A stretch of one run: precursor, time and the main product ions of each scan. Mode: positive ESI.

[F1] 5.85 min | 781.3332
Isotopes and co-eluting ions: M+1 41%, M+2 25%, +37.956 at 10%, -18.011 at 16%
ProductMz: 110.060,210.153,211.114,222.101,227.179,229.117,244.209,247.132,278.124,329.058,336.224,337.207,354.244,359.180,405.143,423.159,633.248,651.264
intensity: 120,120,344,60,60,1000,60,120,60,60,60,120,120,120,373,239,656,401

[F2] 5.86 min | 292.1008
ProductMz: 70.068,83.050,84.047,85.031,97.030,100.075,101.077,102.080,110.076,111.048,114.094,116.071,131.060,142.088,148.114,155.043,246.130,256.121
intensity: 1000,1000,667,333,333,333,333,333,667,333,667,1000,667,1000,667,1000,667,667

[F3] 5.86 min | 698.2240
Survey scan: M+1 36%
ProductMz: 141.107,221.084,323.194,367.196,369.124,433.217,484.270,491.939,494.123,543.235,561.138,567.283,579.244,601.209,639.217,654.284,680.325,698.221
intensity: 35,35,106,35,35,71,35,30,30,35,35,35,106,35,35,35,35,1000

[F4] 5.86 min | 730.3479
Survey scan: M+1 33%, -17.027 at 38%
ProductMz: 584.175,584.335,590.199,597.747,598.167,601.405,602.671,609.153,618.305,680.233,686.308,695.298,698.221,698.347,698.578,712.249,728.076,730.341
intensity: 34,79,34,34,34,34,34,34,34,39,39,39,217,118,39,39,39,1000

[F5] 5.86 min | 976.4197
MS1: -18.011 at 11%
ProductMz: 439.345,457.358,567.370,633.269,694.302,728.428,729.164,729.905,730.334,730.599,830.136,844.380,861.419,915.011,958.265,958.452,959.322,959.474
intensity: 250,250,250,250,250,214,214,214,1000,214,250,250,250,250,250,250,500,500

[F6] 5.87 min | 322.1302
ProductMz: 56.052,57.034,69.038,70.067,85.031,110.053,113.058,115.024,122.063,124.075,126.057,127.032,128.072,130.091,133.035,171.080,172.063,217.054
intensity: 333,333,667,667,1000,333,333,333,667,333,333,667,333,333,667,667,667,667

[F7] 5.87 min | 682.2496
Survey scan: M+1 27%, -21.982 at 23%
ProductMz: 184.070,191.038,211.110,247.127,259.144,404.061,422.078,422.194,436.114,495.148,520.245,565.167,567.350,602.212,638.230,664.191,664.333,682.243
intensity: 16,16,16,16,16,16,16,16,16,16,16,16,16,16,16,16,16,1000

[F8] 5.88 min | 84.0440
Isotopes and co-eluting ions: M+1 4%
ProductMz: 41.043,42.038,43.058,44.019,48.989,54.037,56.052,57.038,61.068
intensity: 296,1000,118,59,51,118,478,51,51

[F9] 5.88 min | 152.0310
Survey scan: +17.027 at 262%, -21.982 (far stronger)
ProductMz: 56.050,58.069,84.047
intensity: 38,40,1000

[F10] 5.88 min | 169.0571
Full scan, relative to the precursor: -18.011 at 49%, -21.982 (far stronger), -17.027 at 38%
ProductMz: 56.048,57.036,58.070,68.053,69.001,74.075,79.052,81.045,82.066,83.991,93.050,94.066,96.071,109.086,110.086,123.068,124.074,134.059
intensity: 200,200,200,200,200,200,400,200,200,200,200,200,400,200,200,400,400,1000

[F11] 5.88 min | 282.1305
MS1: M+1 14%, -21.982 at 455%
ProductMz: 41.042,67.055,73.049,84.084,85.029,99.060,127.070,132.015,138.067,144.089,150.024,151.041,152.015,154.094,162.020,264.115,266.018,282.131
intensity: 60,120,120,120,60,60,60,60,60,60,60,60,60,60,60,120,179,1000

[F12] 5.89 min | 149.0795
ProductMz: 41.045,43.021,55.016,56.053,57.054,58.048,61.033,65.041,71.077,73.049,75.029,84.048,85.049,86.054,87.033,93.041,121.042,133.018
intensity: 82,41,35,122,35,35,82,1000,41,41,82,521,163,204,41,82,245,82

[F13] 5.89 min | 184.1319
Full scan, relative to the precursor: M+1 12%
ProductMz: 44.053,55.058,83.004,84.084,95.066,96.082,109.079,110.081,111.088,124.095,138.110,142.088,168.104,184.135
intensity: 7,5,8,12,5,38,14,41,54,9,13,22,27,1000

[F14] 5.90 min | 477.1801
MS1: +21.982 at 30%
ProductMz: 44.052,85.031,120.066,122.024,141.068,147.074,170.076,204.136,219.141,227.069,233.116,234.113,237.156,245.081,274.068,347.165,357.127,463.322
intensity: 333,333,667,333,333,333,333,333,333,667,667,667,333,1000,333,667,667,1000

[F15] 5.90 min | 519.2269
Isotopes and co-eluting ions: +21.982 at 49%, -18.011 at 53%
ProductMz: 84.047,111.048,118.084,147.081,172.087,200.093,204.024,211.106,218.107,227.054,236.086,245.062,258.079,373.233,438.256,477.239,483.198,501.207
intensity: 151,301,151,301,151,301,151,151,602,151,151,151,151,452,301,301,452,1000

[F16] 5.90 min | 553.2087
ProductMz: 204.088,244.198,280.081,282.082,296.072,329.051,363.114,365.179,407.103,424.249,433.018,456.244,471.247,502.180,519.265,535.087,535.201,553.207
intensity: 29,59,29,29,29,59,29,29,29,29,29,29,29,29,118,29,29,1000

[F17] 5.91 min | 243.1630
ProductMz: 58.068,84.083,196.100,198.148,241.155,243.160
intensity: 72,60,118,38,1000,148

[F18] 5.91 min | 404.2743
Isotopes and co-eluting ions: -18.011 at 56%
ProductMz: 46.069,100.079,114.091,146.122,192.100,196.133,197.142,214.142,224.131,228.125,239.049,242.140,323.196,324.200,341.208,359.215,381.197,386.204
intensity: 35,1000,621,104,69,138,69,104,104,191,69,194,69,69,69,579,233,69

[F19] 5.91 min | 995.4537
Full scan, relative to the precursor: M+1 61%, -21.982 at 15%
ProductMz: 355.144,373.160,391.188,559.256,577.244,595.139,595.376,736.495,750.569,790.576,794.303,796.300,806.939,812.994,819.096,830.148,831.424,992.336
intensity: 253,1000,127,380,127,127,253,108,108,108,108,108,108,108,108,108,108,127

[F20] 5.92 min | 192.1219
ProductMz: 41.042,45.062,46.068,55.022,60.083,69.035,73.032,82.067,84.048,85.048,128.072,192.125
intensity: 58,44,44,44,1000,112,554,44,58,73,58,102

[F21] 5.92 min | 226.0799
ProductMz: 45.036,54.037,60.082,73.030,77.041,79.057,80.049,81.064,85.035,95.066,99.100,107.047,120.062,124.025,134.074,149.065,151.046,152.108
intensity: 286,286,1000,333,333,667,333,333,333,333,667,333,333,333,333,333,333,333

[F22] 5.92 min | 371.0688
ProductMz: 100.116,111.044,128.073,129.055,175.008,176.021,182.155,209.176,210.149,227.177,228.161,235.031,244.202,336.227,337.217,354.238,371.067
intensity: 67,76,109,51,51,51,230,38,1000,275,63,83,131,38,141,71,193

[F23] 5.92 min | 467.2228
ProductMz: 85.067,100.114,128.075,130.058,136.063,144.982,176.019,182.164,210.151,228.156,244.198,304.169,337.204,354.236,371.072,449.211,450.198,467.220
intensity: 140,279,140,140,140,140,140,140,698,279,279,558,279,279,279,279,279,1000

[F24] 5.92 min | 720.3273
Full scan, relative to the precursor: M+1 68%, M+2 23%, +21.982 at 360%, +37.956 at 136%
ProductMz: 218.067,226.117,229.142,283.142,289.144,341.176,380.144,437.212,446.184,468.156,534.219,539.229,577.270,587.239,601.160,605.250,663.271,681.296
intensity: 131,131,131,262,131,262,131,131,131,131,1000,131,262,131,131,653,262,262

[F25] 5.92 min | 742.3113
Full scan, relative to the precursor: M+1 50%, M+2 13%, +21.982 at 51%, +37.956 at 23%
ProductMz: 192.999,218.106,348.145,488.214,534.196,577.263,586.068,587.246,587.849,589.195,595.180,604.234,605.239,698.169,719.799,720.315,724.319,742.310
intensity: 36,18,18,18,18,18,15,15,15,15,15,15,36,18,18,18,36,1000

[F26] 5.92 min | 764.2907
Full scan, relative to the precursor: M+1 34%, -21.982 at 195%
ProductMz: 358.054,488.093,611.266,618.291,619.371,637.243,646.549,649.225,657.277,659.015,659.220,660.047,670.453,674.100,676.327,681.288,742.295,761.937
intensity: 90,90,77,77,77,77,77,181,77,77,77,77,77,77,77,77,1000,90

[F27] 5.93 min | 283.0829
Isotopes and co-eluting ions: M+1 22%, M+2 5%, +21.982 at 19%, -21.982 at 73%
ProductMz: 45.036,60.087,117.043,133.038,141.016,146.072,160.085,161.093,171.155,176.116,178.990,181.032,185.062,196.017,202.097,207.044,209.048,220.105
intensity: 39,39,1000,832,78,585,78,185,39,246,78,39,78,78,78,212,78,459

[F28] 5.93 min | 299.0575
ProductMz: 55.058,74.053,117.048,127.034,133.036,149.011,162.045,168.084,170.153,177.070,209.032,211.986,220.105,223.019,236.075,267.020,281.032,283.048
intensity: 94,94,188,377,282,767,188,188,188,377,188,188,282,188,1000,471,188,471

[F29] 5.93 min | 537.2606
ProductMz: 147.073,148.075,149.011,171.113,221.088,223.063,236.088,245.053,267.089,280.194,281.053,282.053,299.061,310.180,342.015,415.023,416.031,537.257
intensity: 152,152,76,76,152,152,76,76,76,76,558,451,76,152,227,152,379,1000

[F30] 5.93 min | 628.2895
ProductMz: 87.046,101.061,144.067,175.112,203.104,207.096,246.107,272.124,290.134,308.142,356.140,374.146,400.166,415.261,418.181,468.219,537.198,628.293
intensity: 78,39,39,78,1000,78,78,118,157,801,78,78,196,78,269,220,78,118

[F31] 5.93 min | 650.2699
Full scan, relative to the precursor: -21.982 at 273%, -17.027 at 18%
ProductMz: 175.112,177.079,203.100,229.119,272.108,286.122,290.132,299.129,308.137,330.127,374.137,400.160,418.175,436.155,438.082,450.204,490.197,650.264
intensity: 19,19,97,19,19,19,19,19,39,19,19,39,19,19,19,19,78,1000

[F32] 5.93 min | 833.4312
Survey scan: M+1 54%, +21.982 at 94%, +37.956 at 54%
ProductMz: 221.088,281.039,355.064,356.055,419.153,427.221,430.087,516.265,578.098,600.154,631.308,632.219,650.281,675.352,686.186,744.390,830.840,833.422
intensity: 12,12,25,12,12,12,37,12,12,12,12,12,37,12,12,25,25,1000

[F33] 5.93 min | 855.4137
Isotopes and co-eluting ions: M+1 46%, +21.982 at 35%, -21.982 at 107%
ProductMz: 657.209,709.143,710.022,710.262,710.490,714.376,720.587,722.104,724.175,733.378,734.097,760.700,832.948,833.430,837.203,837.415,852.758,855.407
intensity: 16,16,14,14,14,14,14,14,14,14,14,16,16,114,16,16,16,1000

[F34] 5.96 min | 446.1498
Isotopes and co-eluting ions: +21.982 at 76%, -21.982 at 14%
ProductMz: 152.058
intensity: 1000

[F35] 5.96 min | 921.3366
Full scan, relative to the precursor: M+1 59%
ProductMz: 152.058,204.092,446.241,746.659,748.046,749.218,750.954,752.341,755.961,757.217,765.048,772.092,775.090,796.273,800.012,817.624,875.453,921.331
intensity: 90,7,14,6,6,6,6,6,6,6,7,7,7,7,7,7,7,1000

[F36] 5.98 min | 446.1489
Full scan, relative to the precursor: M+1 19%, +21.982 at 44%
ProductMz: 118.090,152.058
intensity: 200,1000

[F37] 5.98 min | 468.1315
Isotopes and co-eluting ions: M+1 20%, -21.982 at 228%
ProductMz: 45.039,89.066,133.088,140.074,155.032,174.039,177.035,181.077,187.087,195.123,226.140,283.168,290.135,342.016,450.207,450.311,463.322,468.135
intensity: 44,44,44,44,22,568,22,22,22,44,44,44,44,44,44,44,66,1000

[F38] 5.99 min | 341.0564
ProductMz: 45.038,70.070,71.014,73.030,97.030,103.042,116.075,121.001,163.009,178.128,180.112,181.102,193.020,208.107,209.091,253.043,295.052,341.060
intensity: 20,34,20,20,20,27,40,20,20,20,27,45,54,20,51,34,500,1000

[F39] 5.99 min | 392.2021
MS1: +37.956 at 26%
ProductMz: 57.073,68.053,72.082,96.045,113.077,125.074,149.027,187.108,295.050,305.116,341.063,348.226,374.165,392.201
intensity: 51,51,51,102,102,102,77,1000,140,51,469,51,51,127

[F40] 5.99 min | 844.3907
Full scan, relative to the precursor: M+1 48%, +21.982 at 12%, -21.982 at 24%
ProductMz: 844.380
intensity: 1000

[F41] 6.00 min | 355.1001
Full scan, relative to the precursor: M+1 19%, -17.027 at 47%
ProductMz: 70.069,73.048,97.032,127.040,128.040,141.045,147.124,154.045,156.061,157.047,169.099,185.039,195.085,202.067,222.080,223.105,263.008,337.116
intensity: 93,31,62,62,124,124,62,445,62,62,93,155,62,1000,62,62,62,62

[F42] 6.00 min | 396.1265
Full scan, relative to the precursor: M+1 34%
ProductMz: 58.067,70.066,74.061,84.083,100.054,101.066,110.060,114.060,115.092,118.088,145.090,147.083,175.121,182.123,198.149,257.118,259.139,389.228
intensity: 500,500,1000,500,500,500,500,500,500,500,500,500,500,500,500,1000,1000,1000

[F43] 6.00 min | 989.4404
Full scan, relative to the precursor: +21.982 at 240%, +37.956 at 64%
ProductMz: 211.110,229.123,258.115,276.114,396.204,486.211,504.225,732.351,989.434
intensity: 100,68,68,77,84,1000,343,165,125

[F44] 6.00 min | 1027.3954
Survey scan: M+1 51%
ProductMz: 205.095,211.114,216.036,229.117,247.145,258.104,276.107,486.211,504.229,678.350,732.328,989.106,989.257,989.416,989.544,989.933,1024.050,1024.203
intensity: 82,191,82,191,82,96,96,1000,382,96,382,96,96,382,96,96,96,96

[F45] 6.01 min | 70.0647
ProductMz: 41.042,41.882,42.040,42.725,43.056,68.054
intensity: 1000,857,857,857,1000,1000

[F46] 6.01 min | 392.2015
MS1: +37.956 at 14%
ProductMz: 83.063,95.063,96.048,100.114,113.074,125.073,130.102,160.109,187.108,209.168,227.179
intensity: 65,43,228,243,237,151,43,43,1000,43,65

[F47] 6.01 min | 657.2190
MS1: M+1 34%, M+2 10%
ProductMz: 96.041,113.076,131.072,170.078,187.104,208.096,218.104,303.091,311.171,332.032,392.061,392.197,407.219,421.135,443.227,506.196,541.209,640.283
intensity: 250,250,250,250,1000,250,250,250,250,250,250,750,250,250,250,250,250,500

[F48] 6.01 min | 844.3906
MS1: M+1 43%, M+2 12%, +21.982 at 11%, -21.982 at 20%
ProductMz: 657.212,841.755
intensity: 1000,122

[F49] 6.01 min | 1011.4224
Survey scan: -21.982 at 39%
ProductMz: 844.379,1011.408
intensity: 430,1000

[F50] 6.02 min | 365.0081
ProductMz: 70.071,89.000,104.997,110.086,113.024,114.057,118.976,144.986,160.985,186.121,196.137,202.060,203.051,210.167,248.999,263.015,323.201,347.094
intensity: 182,91,182,91,91,273,182,182,456,182,273,182,273,182,273,273,182,1000

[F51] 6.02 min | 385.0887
ProductMz: 57.037,88.024,97.030,134.028,136.065,251.026,293.040
intensity: 143,247,254,949,1000,110,83

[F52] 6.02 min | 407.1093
ProductMz: 70.069,134.028,136.066,195.111,213.123,292.180,310.173,335.027,362.089,386.091,389.217,407.108
intensity: 48,36,60,36,60,36,48,36,105,1000,36,59

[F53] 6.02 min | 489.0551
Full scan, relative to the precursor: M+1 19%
ProductMz: 86.098,134.035,228.074,292.175,310.178,356.150,393.063,407.222,471.033,471.293,489.059
intensity: 44,66,44,66,66,44,1000,66,44,44,381

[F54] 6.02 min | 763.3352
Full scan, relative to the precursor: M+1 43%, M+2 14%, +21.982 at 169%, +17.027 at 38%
ProductMz: 301.154,380.155,384.190,393.072,426.289,441.212,462.221,470.192,471.049,471.314,489.053,489.292,507.088,534.242,563.257,591.247,595.269,745.284
intensity: 112,112,763,448,112,112,96,96,96,96,336,224,112,224,224,1000,224,224

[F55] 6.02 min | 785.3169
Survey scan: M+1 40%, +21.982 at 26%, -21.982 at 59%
ProductMz: 384.182,534.203,556.229,563.247,584.250,585.269,591.264,595.276,603.091,606.211,611.221,617.225,745.253,763.319,767.311,779.402,782.890,785.314
intensity: 13,27,27,13,11,11,27,11,11,11,11,13,13,40,13,13,13,1000

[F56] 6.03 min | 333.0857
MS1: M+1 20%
ProductMz: 70.069,84.047,98.987,101.019,111.059,113.088,114.097,118.091,127.035,130.054,157.042,159.120,167.024,199.150,211.071,214.140,270.060,316.054
intensity: 43,587,86,1000,43,43,43,43,130,285,86,86,86,86,173,86,130,86

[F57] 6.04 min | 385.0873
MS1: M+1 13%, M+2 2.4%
ProductMz: 57.036,88.024,97.031,134.030,136.063,221.017,251.023,293.035
intensity: 239,229,293,923,1000,127,146,151

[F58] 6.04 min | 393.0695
ProductMz: 134.027,136.066,385.081
intensity: 31,38,1000

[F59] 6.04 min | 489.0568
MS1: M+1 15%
ProductMz: 72.082,134.031,337.222,393.066,393.239,444.287,453.190,471.280,489.053
intensity: 51,51,51,1000,194,51,51,51,380

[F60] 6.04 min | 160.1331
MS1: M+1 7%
ProductMz: 43.021,44.052,45.059,55.057,58.068,59.052,60.085,83.051,101.063,160.133
intensity: 78,46,36,1000,52,263,522,368,285,63

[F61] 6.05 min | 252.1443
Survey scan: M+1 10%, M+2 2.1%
ProductMz: 60.082,73.031,104.110,132.104,252.142
intensity: 44,54,1000,118,33

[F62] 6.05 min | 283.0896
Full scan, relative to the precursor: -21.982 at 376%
ProductMz: 45.036,70.068,71.088,83.051,84.085,86.062,96.093,98.974,100.079,102.055,110.058,111.045,114.093,115.090,116.087,117.038,133.036,148.063
intensity: 667,333,333,333,667,667,333,333,333,667,333,333,1000,333,333,667,667,667

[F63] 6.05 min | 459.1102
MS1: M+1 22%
ProductMz: 76.044,101.122,114.090,126.098,127.037,130.098,138.058,144.090,154.054,168.081,200.053,202.065,211.154,234.033,330.058,384.069,439.180,441.321
intensity: 46,46,46,46,383,91,46,46,46,46,228,228,91,1000,91,91,91,91

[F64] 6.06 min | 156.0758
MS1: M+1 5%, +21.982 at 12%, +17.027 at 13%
ProductMz: 56.052,68.052,70.066,81.045,82.057,83.063,93.046,95.064,110.075
intensity: 123,42,42,85,260,812,609,144,1000

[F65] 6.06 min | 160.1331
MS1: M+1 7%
ProductMz: 43.021,44.052,55.057,58.068,59.052,60.083,83.051,101.063,160.135
intensity: 71,38,1000,45,274,448,310,267,56

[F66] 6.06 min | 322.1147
ProductMz: 46.068,58.067,70.065,71.069,74.060,85.029,87.083,101.059,115.077,116.049,175.114,184.073,193.137,206.090,234.089,252.096,293.249,322.116
intensity: 500,500,500,500,500,500,500,500,500,500,1000,1000,1000,1000,1000,1000,1000,1000

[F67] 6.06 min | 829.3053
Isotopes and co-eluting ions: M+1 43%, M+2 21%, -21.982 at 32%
ProductMz: 119.095,230.113,280.086,299.133,334.153,374.233,389.161,419.164,446.205,631.251,637.218,644.300,696.235,714.308,811.311,812.392,826.766,829.297
intensity: 13,13,13,13,13,13,13,26,13,13,13,13,13,26,26,13,13,1000

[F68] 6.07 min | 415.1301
ProductMz: 57.036,70.072,98.097,104.971,109.080,111.056,113.071,116.069,123.078,125.074,127.037,141.053,160.997,237.158,245.118,258.106,366.202,415.129
intensity: 32,32,16,32,16,16,16,16,16,16,32,16,32,48,32,32,95,1000

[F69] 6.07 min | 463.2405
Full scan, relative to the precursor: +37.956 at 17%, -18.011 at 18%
ProductMz: 72.084,169.101,181.098,187.110,213.095,237.156,258.113,280.091,341.010,341.161,342.018,353.171,386.157,413.201,415.117,430.072,431.204,445.217
intensity: 479,320,160,160,320,798,320,320,320,320,639,320,639,320,639,320,1000,320

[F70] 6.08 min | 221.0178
ProductMz: 53.046,57.035,59.051,69.991,73.050,77.008,79.061,80.060,83.032,84.084,85.030,86.098,87.048,95.064,111.057,130.066,133.107,157.075
intensity: 428,428,500,428,1000,428,428,428,500,428,428,428,500,500,500,500,500,500

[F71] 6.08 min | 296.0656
ProductMz: 86.098,104.110,149.027,236.994
intensity: 294,1000,36,30

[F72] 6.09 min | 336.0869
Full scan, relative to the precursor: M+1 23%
ProductMz: 60.087,70.068,71.073,86.100,104.109,127.034,150.082,182.090,184.965,202.979,204.062,240.995,244.035,262.051,336.082
intensity: 55,55,55,420,815,55,55,55,1000,414,55,55,55,188,274

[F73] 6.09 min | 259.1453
ProductMz: 60.083,61.085,86.100,87.103,98.986,100.078,104.110,105.113,114.093,125.002,126.005,166.066,167.067,184.074,185.076,214.144
intensity: 123,36,212,190,62,32,1000,797,319,555,92,71,47,152,96,47

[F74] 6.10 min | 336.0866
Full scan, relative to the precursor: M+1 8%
ProductMz: 60.085,71.076,86.100,104.109,135.011,182.089,184.967,202.975,204.062,244.037,262.049,296.161,336.088
intensity: 55,37,380,1000,37,37,777,318,37,37,104,37,74

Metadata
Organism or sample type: Haliotis discus hannai
Instrument: ABI Sciex 5600 TripleTOF
Treatment: 31 °C acute heat for 3 hours
Material: hepatopancreas
Acclimation: 30 °C for 62 days
Method: positive ion mode, HILIC
Run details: chromatography: HILIC; Acquity UPLC BEH Amide (100 x 2.1mm, 1.7µm); heat exposure: group H exposure to 31°C for 3hours
Dataset: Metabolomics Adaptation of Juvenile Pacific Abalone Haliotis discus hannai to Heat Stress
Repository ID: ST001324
